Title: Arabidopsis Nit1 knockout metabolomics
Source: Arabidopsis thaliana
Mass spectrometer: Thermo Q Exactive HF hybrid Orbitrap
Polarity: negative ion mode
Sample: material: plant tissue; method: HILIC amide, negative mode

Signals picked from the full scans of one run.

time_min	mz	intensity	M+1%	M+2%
1.31	189.066	7.0e5	-	-
1.31	113.060	3.8e5	-	-
1.31	257.819	3.3e5	-	-
1.31	255.822	3.2e5	-	-
1.31	234.099	2.5e5	-	-
1.32	519.115	3.5e6	26	5
1.32	128.982	2.0e6	-	-
1.32	93.033	1.3e6	-	-
1.32	134.894	7.7e5	-	-
1.32	228.160	5.8e5	-	-
1.32	201.113	3.4e5	-	-
1.32	379.068	3.3e5	-	-
1.32	131.070	2.8e5	-	-
1.32	153.868	2.6e5	-	-
1.33	115.039	2.8e5	-	-
1.33	363.072	3.3e6	17	-
1.33	440.066	1.2e6	20	-
1.33	225.113	1.2e6	12	-
1.33	547.110	9.2e5	29	-
1.33	95.270	6.9e5	-	-
1.33	106.772	6.7e5	-	-
1.33	509.043	6.4e5	-	-
1.33	132.867	6.2e5	-	-
1.33	84.798	4.3e5	-	-
1.33	572.142	3.9e5	-	-
1.33	235.055	3.9e5	-	-
1.33	134.864	3.6e5	-	-
1.33	499.019	3.5e5	-	-
1.33	106.774	3.4e5	-	-
1.33	95.272	3.4e5	-	-
1.33	104.265	3.3e5	-	-
1.33	449.071	3.1e5	-	-
1.33	481.008	2.7e5	-	-
1.33	466.099	2.5e5	-	-
1.33	527.014	2.4e5	-	-
1.33	145.923	2.2e5	-	-
1.33	464.006	2.2e5	-	-
1.33	216.015	2.2e5	-	-
1.33	193.013	2.1e5	-	-
1.33	511.072	2.1e5	-	-
1.34	524.141	2.0e6	24	-
1.34	205.044	1.3e6	-	-
1.34	171.056	6.4e5	-	-
1.34	121.028	3.7e5	-	-
1.34	144.044	3.3e5	-	-
1.35	370.070	2.3e6	-	-
1.35	397.089	1.7e6	-	-
1.35	187.097	1.7e6	-	-
1.35	113.995	8.2e5	-	-
1.35	243.054	7.1e5	-	-
1.35	198.056	5.3e5	-	-
1.35	215.059	4.1e5	-	-
1.35	316.083	4.1e5	-	-
1.35	234.077	3.7e5	-	-
1.35	214.051	3.4e5	-	-
1.36	285.019	2.6e6	-	-
1.36	418.055	2.1e6	-	-
1.36	138.055	1.8e6	-	-
1.36	315.030	8.2e5	-	-
1.36	420.052	7.5e5	-	-
1.36	279.091	7.4e5	-	-
1.36	479.147	6.7e5	-	-
1.36	159.065	6.4e5	-	-
1.36	221.029	5.5e5	-	-
1.36	257.030	4.3e5	-	-
1.36	142.050	4.3e5	-	-
1.36	224.072	3.9e5	-	-
1.36	319.086	2.6e5	-	-
1.36	96.959	2.2e5	-	-
1.36	125.023	2.1e5	-	-
1.36	207.012	2.3e6	-	-
1.36	72.992	2.2e6	-	-
1.36	242.082	1.7e6	15	-
1.36	329.078	1.2e6	-	-
1.36	237.994	1.1e6	-	-
1.36	145.013	1.0e6	-	-
1.36	343.078	8.4e5	-	-
1.36	220.061	7.2e5	-	-
1.36	314.013	6.7e5	-	-
1.36	154.998	6.3e5	-	-
1.36	509.157	5.8e5	-	-
1.36	281.107	4.4e5	-	-
1.36	223.028	3.4e5	-	-
1.36	230.082	2.2e5	-	-
1.37	99.008	2.5e6	-	-
1.37	147.048	2.1e6	-	-
1.37	129.018	1.8e6	-	-
1.37	91.002	1.8e6	-	-
1.37	365.055	1.7e6	-	-
1.37	216.066	1.5e6	14	-
1.37	186.055	1.4e6	-	-
1.37	505.111	1.4e6	-	-
1.37	286.072	1.3e6	-	-
1.37	200.071	1.2e6	-	-
1.37	325.079	1.2e6	-	-
1.37	87.008	1.2e6	-	-
1.37	204.066	1.1e6	-	-
1.37	174.016	1.0e6	-	-
1.37	111.008	9.9e5	-	-
1.37	139.003	8.9e5	-	-
1.37	142.998	8.0e5	-	-
1.37	142.065	7.5e5	-	-
1.37	127.003	7.2e5	-	-
1.37	71.013	7.2e5	-	-
1.37	87.522	7.0e5	-	-
1.37	375.084	6.9e5	-	-
1.37	188.071	6.5e5	-	-
1.37	260.093	6.3e5	-	-
1.37	449.136	6.3e5	-	-
1.37	277.020	6.2e5	-	-
1.37	320.078	5.6e5	-	-
1.37	89.023	4.3e5	-	-
1.37	256.062	4.1e5	-	-
1.37	141.018	3.9e5	-	-
1.37	113.023	3.6e5	-	-
1.37	202.050	3.6e5	-	-
1.37	76.020	3.3e5	-	-
1.37	82.954	3.3e5	-	-
1.37	187.024	3.2e5	-	-
1.37	185.009	3.1e5	-	-
1.37	83.013	2.9e5	-	-
1.37	174.055	2.7e5	-	-
1.37	74.990	2.5e5	-	-
1.37	256.046	2.2e5	-	-
1.38	392.074	2.2e6	14	-
1.38	429.104	1.1e6	-	-
1.38	146.060	1.1e6	-	-
1.38	95.024	1.1e6	-	-
1.38	116.927	1.1e6	-	-
1.38	112.985	1.1e6	-	-
1.38	389.125	1.0e6	-	-
1.38	335.097	9.2e5	-	-
1.38	419.076	8.4e5	-	-
1.38	418.076	7.2e5	-	-
1.38	172.097	6.6e5	-	-
1.38	363.066	5.4e5	-	-
1.38	639.185	5.2e5	-	-
1.38	419.136	4.6e5	-	-
1.38	446.095	4.5e5	-	-
1.38	467.060	4.1e5	-	-
1.38	447.141	4.0e5	-	-
1.38	91.770	3.6e5	-	-
1.38	281.140	3.4e5	-	-
1.38	191.019	3.3e5	-	-
1.38	173.925	3.1e5	-	-
1.38	187.941	2.4e5	-	-
1.38	199.024	2.2e5	-	-
1.38	397.089	3.2e6	22	-
1.38	128.034	2.4e6	-	-
1.38	370.070	2.2e6	19	37
1.38	100.932	2.1e6	-	-
1.38	245.030	2.0e6	15	-
1.38	132.867	1.0e6	-	-
1.38	308.026	9.3e5	12	-
1.38	187.860	5.5e5	-	-
1.38	307.046	4.0e5	-	-
1.38	328.992	3.8e5	-	-
1.38	259.046	3.7e5	-	-
1.38	281.007	3.7e5	-	-
1.38	189.858	3.2e5	-	-
1.38	349.057	2.9e5	-	-
1.39	190.928	6.0e5	-	-
1.39	146.938	4.6e5	-	-
1.39	426.051	2.6e5	-	-
1.40	205.035	3.3e6	7	-
1.41	654.169	4.0e5	29	-
1.41	65.686	3.2e5	-	-
1.41	741.473	1.5e6	49	-
1.41	743.488	7.5e5	37	-
1.41	745.504	3.7e5	41	-
1.41	287.041	3.0e5	13	-
1.42	418.100	1.4e6	18	4
1.42	295.082	9.8e5	16	-
1.42	401.109	9.0e5	20	3
1.42	391.081	7.8e5	18	-
1.42	439.065	4.9e5	19	31
1.42	355.104	4.8e5	18	-
1.42	251.093	2.7e5	14	-
1.42	117.018	2.3e5	-	-
1.43	129.018	2.0e6	6	-
1.44	231.015	1.1e6	9	-
1.44	98.024	8.6e5	-	-
1.44	203.019	6.1e5	7	-
1.44	383.074	5.1e5	14	-
1.44	352.086	3.7e5	23	-
1.44	366.083	2.7e5	-	-
1.45	165.022	4.0e5	-	-
1.45	356.055	3.2e5	14	34
1.46	142.998	3.5e6	5	1
1.46	173.008	2.8e6	7	1
1.46	99.008	7.4e5	5	-
1.46	112.987	5.9e5	5	-
1.46	251.992	4.9e5	12	28
1.46	101.933	4.5e5	-	-
1.46	277.123	4.2e5	12	-
1.46	279.011	3.1e5	9	-
1.47	205.061	3.0e6	11	1
1.47	239.031	9.2e5	11	-
1.47	216.015	4.3e5	10	-
1.47	313.100	2.2e5	-	-
1.48	144.922	1.3e6	1	1
1.48	115.920	1.1e6	-	-
1.48	116.927	1.0e6	-	-
1.48	231.932	9.3e5	-	-
1.48	398.092	5.5e5	18	-
1.48	219.077	3.9e5	15	-
1.48	236.005	3.9e5	7	-
1.48	160.841	3.8e5	-	-
1.48	129.935	2.3e5	-	-
1.49	189.066	3.0e6	11	-
1.49	82.953	2.9e6	-	-
1.49	84.950	1.1e6	-	-
1.49	208.986	4.8e5	8	34
1.49	255.822	4.6e5	-	-
1.49	257.819	4.3e5	-	-
1.49	134.894	4.0e5	-	-
1.50	256.989	5.0e5	8	41
1.50	98.938	2.3e5	-	-
1.50	117.055	1.1e6	5	-
1.50	115.920	9.7e5	-	-
1.50	155.034	9.4e5	7	-
1.50	157.050	5.9e5	-	-
1.50	101.933	4.8e5	7	-
1.50	162.838	3.6e5	-	-
1.50	138.055	3.4e5	8	-
1.50	111.044	3.1e5	-	-
1.51	82.953	3.5e6	-	-
1.51	153.868	2.2e5	-	-
1.52	165.019	6.3e5	8	-
1.53	84.950	1.6e6	-	-
1.53	178.036	1.1e6	6	8
1.54	115.003	3.3e6	-	-
1.54	137.023	1.9e6	9	-
1.54	205.036	9.2e5	8	-
1.55	144.045	1.0e6	-	-
1.55	173.081	2.6e5	11	-
1.55	101.023	5.4e5	-	-
1.55	127.003	4.7e5	-	-
1.55	99.044	3.9e5	-	-
1.55	143.034	2.5e5	-	-
1.55	220.061	2.4e5	12	-
1.56	61.987	2.4e6	-	-
1.56	191.001	1.5e6	7	5
1.56	173.020	6.8e5	6	-
1.56	115.039	5.7e5	-	-
1.57	145.050	3.0e6	6	-
1.57	128.034	2.1e6	-	-
1.58	71.013	1.5e6	3	-
1.60	72.992	2.3e6	3	2
1.61	100.003	1.7e6	3	-
1.61	127.003	7.3e5	-	-
1.61	129.018	6.6e5	-	-
1.61	172.024	4.0e5	-	-
1.61	235.021	2.5e5	-	-
1.62	72.992	2.6e6	2	2
1.62	255.987	3.3e5	-	-
1.62	305.070	2.8e5	-	-
1.63	425.103	2.1e6	22	3
1.63	197.807	1.4e6	3	47
1.63	463.059	1.1e6	21	33
1.63	195.810	1.1e6	-	-
1.63	188.897	6.6e5	-	-
1.63	415.074	5.7e5	20	30
1.63	169.040	4.8e5	9	-
1.63	190.894	4.7e5	-	-
1.63	185.017	3.2e5	9	-
1.63	256.971	2.9e5	13	32
1.63	442.093	2.9e5	18	-
1.63	451.029	2.5e5	-	-
1.63	283.982	9.8e5	7	34
1.63	184.061	6.7e5	10	-
1.63	133.013	3.7e5	-	-
1.63	204.871	2.4e5	-	-
1.64	388.045	1.1e6	17	33
1.64	340.060	4.1e5	15	32
1.64	89.023	3.6e5	-	-
1.64	116.006	3.1e5	-	-
1.64	304.083	2.6e5	21	-
1.65	350.088	6.5e5	18	-
1.65	244.062	4.4e5	13	-
1.65	367.079	2.8e5	-	-
1.66	98.906	6.6e5	-	-
1.66	101.023	4.8e5	-	-
1.67	136.862	1.7e6	-	-
1.67	232.764	1.2e6	-	-
1.67	234.761	7.9e5	-	-
1.67	230.766	6.3e5	-	-
1.67	155.873	6.3e5	-	-
1.67	180.923	5.2e5	-	-
1.67	108.934	5.0e5	-	-
1.67	169.833	4.8e5	-	-
1.67	167.836	4.2e5	-	-
1.67	223.798	4.1e5	8	50
1.67	123.901	3.9e5	-	-
1.67	182.921	3.4e5	-	-
1.67	236.759	3.1e5	-	-
1.67	180.852	2.9e5	-	-
1.67	182.849	2.9e5	-	-
1.67	138.859	2.6e5	-	-
1.67	100.904	2.4e5	-	-
1.67	212.902	2.3e5	-	-
1.67	171.831	2.3e5	-	-
1.67	91.002	2.0e6	3	-
1.67	157.871	3.8e5	-	-
1.67	221.800	2.7e5	-	-
1.67	110.933	2.4e5	-	-
1.68	103.039	2.0e6	5	-
1.68	159.065	7.0e5	7	-
1.68	73.028	2.2e5	-	-
1.69	127.003	8.5e5	-	-
1.69	186.113	4.5e5	-	-
1.71	197.807	1.2e6	-	-
1.71	368.081	9.6e5	16	-
1.71	199.805	5.9e5	-	-
1.71	101.023	5.1e5	6	-
1.71	93.045	4.3e5	-	-
1.71	380.099	3.0e5	23	-
1.71	190.050	2.7e5	-	-
1.72	196.025	4.6e5	10	-
1.73	404.039	1.0e6	19	32
1.73	207.051	2.2e5	-	-
1.74	61.987	2.8e6	-	-
1.74	144.922	1.1e6	2	-
1.74	171.011	3.3e5	-	-
1.75	276.088	2.9e5	16	-
1.75	320.078	3.0e6	15	2
1.75	260.057	1.6e6	13	-
1.75	383.074	9.0e5	17	-
1.75	356.055	7.4e5	17	33
1.75	132.867	6.7e5	-	-
1.75	101.023	5.1e5	-	-
1.75	202.051	3.6e5	12	-
1.76	103.039	7.6e5	-	-
1.77	101.933	4.2e5	-	-
1.78	116.927	8.5e5	-	-
1.78	179.034	3.3e5	8	-
1.78	389.125	2.2e5	23	-
1.79	323.135	5.8e5	14	-
1.79	101.933	4.5e5	-	-
1.79	191.001	3.0e5	-	-
1.82	168.990	3.2e5	-	-
1.82	171.066	2.4e5	-	-
1.83	142.998	6.2e5	6	-
1.84	340.090	1.7e6	13	8
1.84	193.017	7.2e5	9	6
1.84	99.008	4.7e5	-	-
1.84	223.036	4.7e5	10	-
1.84	208.986	4.6e5	-	-
1.84	413.073	2.6e5	-	-
1.84	591.173	2.6e5	31	-
1.84	237.062	2.4e5	-	-
1.84	305.070	2.2e5	15	-
1.85	175.024	1.7e6	7	-
1.85	403.044	3.7e5	16	-
1.85	90.985	3.1e5	-	-
1.85	110.957	2.2e5	-	-
1.86	145.050	3.2e5	9	-
1.87	129.018	9.2e5	-	-
1.88	551.178	7.1e5	29	-
1.88	255.822	5.1e5	-	-
1.89	115.920	7.4e5	-	-
1.89	257.819	4.8e5	-	-
1.89	160.841	4.6e5	-	-
1.89	162.838	4.2e5	-	-
1.89	101.933	3.9e5	-	-
1.89	345.047	2.5e5	15	-
1.90	110.975	1.0e6	-	-
1.90	166.050	5.6e5	10	-
1.90	376.067	3.4e5	16	39
1.90	190.050	2.2e5	-	-
1.91	183.006	7.7e5	7	34
1.92	129.018	2.3e6	6	1
1.92	147.029	1.3e6	6	-
1.92	361.056	1.0e6	12	37
1.92	195.033	5.1e5	5	-
1.92	114.985	3.2e5	-	-
1.93	325.079	1.4e6	14	7
1.93	132.867	1.2e6	-	-
1.93	187.860	6.8e5	-	-
1.93	147.048	4.8e5	8	-
1.93	189.857	4.7e5	-	-
1.93	309.120	3.8e5	11	-
1.94	214.880	1.8e6	-	-
1.94	403.086	1.2e6	12	10
1.94	134.894	7.1e5	-	-
1.94	216.877	5.1e5	-	-
1.94	161.913	3.2e5	-	-
1.94	222.830	2.8e5	-	-
1.94	224.827	2.7e5	-	-
1.94	168.886	2.6e5	-	-
1.97	301.120	9.5e5	17	-
1.97	134.894	8.8e5	-	-
1.97	248.922	6.3e5	-	-
1.97	430.063	5.2e5	18	-
1.97	223.872	3.7e5	-	-
1.97	256.013	3.3e5	-	-
1.97	294.047	3.1e5	-	-
1.97	249.849	2.2e5	-	-
1.97	210.025	2.5e6	-	-
1.97	364.116	2.0e6	17	4
